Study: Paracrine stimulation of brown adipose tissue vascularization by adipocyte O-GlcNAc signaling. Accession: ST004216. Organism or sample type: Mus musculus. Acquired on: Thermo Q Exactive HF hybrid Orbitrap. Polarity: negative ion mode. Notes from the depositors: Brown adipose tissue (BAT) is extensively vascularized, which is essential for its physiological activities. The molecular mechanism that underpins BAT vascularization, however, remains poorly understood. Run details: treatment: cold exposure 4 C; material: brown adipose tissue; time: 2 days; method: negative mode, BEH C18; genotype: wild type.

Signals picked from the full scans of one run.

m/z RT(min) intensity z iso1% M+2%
179.056 2.81 1.5e4 - - -
173.082 2.81 1.4e4 - - -
296.100 2.82 3.9e4 1 12 -
202.018 2.82 3.6e4 - - -
75.009 2.84 1.1e5 - - -
410.077 2.84 1.2e4 - - -
101.024 2.85 1.1e5 - - -
161.046 2.85 9.5e4 - - -
320.045 2.85 1.7e4 - - -
335.155 2.86 2.7e5 1 7 2
236.093 2.86 1.8e5 1 12 -
173.102 2.86 1.4e5 - - -
389.120 2.86 9.4e4 1 19 -
245.123 2.86 7.7e4 - - -
398.150 2.86 4.2e4 - - -
394.112 2.86 3.1e4 1 21 -
411.102 2.86 2.1e4 - - -
334.151 2.86 1.9e4 - - -
278.103 2.86 1.8e4 - - -
179.056 2.86 1.5e4 - - -
403.142 2.86 1.4e4 - - -
180.067 2.86 1.4e4 - - -
424.101 2.86 1.2e4 - - -
165.056 2.87 1.4e4 - - -
173.102 2.88 1.3e5 - - -
112.986 2.88 1.0e5 - - -
137.024 2.88 4.9e4 1 9 -
266.089 2.89 1.6e4 - - -
312.095 2.90 1.0e5 1 12 -
134.047 2.90 5.4e4 1 7 -
302.066 2.90 4.7e4 1 10 36
329.085 2.90 4.0e4 1 13 -
571.131 2.90 2.8e4 1 18 -
251.078 2.90 2.3e4 - - -
145.942 2.90 2.2e4 - - -
266.103 2.91 2.9e4 1 19 -
685.136 2.92 3.4e4 - - -
406.059 2.92 1.9e4 - - -
121.081 2.92 1.5e4 - - -
338.072 2.94 6.4e4 1 15 -
124.007 2.94 5.3e4 - - -
296.114 2.94 2.8e4 1 15 -
355.062 2.94 1.7e4 - - -
322.094 2.94 1.5e4 - - -
305.144 2.94 1.3e4 - - -
276.101 2.94 1.3e5 1 12 -
116.072 2.94 8.7e4 - - -
221.093 2.94 8.6e4 1 10 -
121.082 2.94 5.3e4 1 13 -
501.187 2.94 5.0e4 1 25 -
518.177 2.94 1.6e4 - - -
296.980 2.94 1.5e4 - - -
304.078 2.94 1.3e4 - - -
485.210 2.94 1.2e4 - - -
111.020 2.95 3.6e4 - - -
153.067 2.95 2.8e4 - - -
328.073 2.95 2.5e4 - - -
685.638 2.95 1.7e4 - - -
244.076 2.95 1.5e4 - - -
507.204 2.95 1.3e4 - - -
895.410 2.95 1.3e4 1 45 -
309.065 2.95 1.3e4 - - -
292.075 2.95 1.2e4 - - -
439.217 2.96 2.1e5 1 22 3
293.091 2.96 1.9e5 1 12 -
212.002 2.96 1.6e5 1 7 5
266.072 2.96 7.5e4 1 10 31
664.304 2.96 4.5e4 1 38 12
455.191 2.96 4.2e4 1 27 -
146.091 2.96 2.8e4 - - -
257.049 2.96 2.5e4 - - -
222.026 2.96 2.0e4 - - -
147.030 2.96 1.9e4 - - -
648.327 2.96 1.7e4 1 44 -
472.218 2.96 1.5e4 - - -
670.321 2.96 1.3e4 1 42 -
417.235 2.97 1.9e5 1 23 -
120.076 2.97 8.3e4 - - -
121.082 2.97 7.4e4 1 9 -
207.911 2.97 3.3e4 - - -
308.098 2.97 3.1e4 1 17 -
438.211 2.97 2.6e4 - - -
208.318 2.97 2.3e4 - - -
416.229 2.97 2.2e4 - - -
264.049 2.97 2.1e4 - - -
423.243 2.97 2.0e4 1 28 -
277.117 2.97 2.0e4 - - -
235.109 2.97 1.3e4 - - -
122.025 2.98 1.3e5 - - -
191.020 2.98 8.0e4 1 7 -
96.970 2.98 7.9e4 - - -
164.124 2.98 2.8e4 - - -
180.034 2.98 2.1e4 - - -
203.076 2.98 2.1e4 - - -
244.090 2.98 1.9e4 - - -
316.022 2.98 1.8e4 - - -
206.101 2.98 1.6e4 - - -
301.130 2.98 1.6e4 - - -
173.009 2.98 1.5e4 - - -
195.051 2.98 1.4e4 - - -
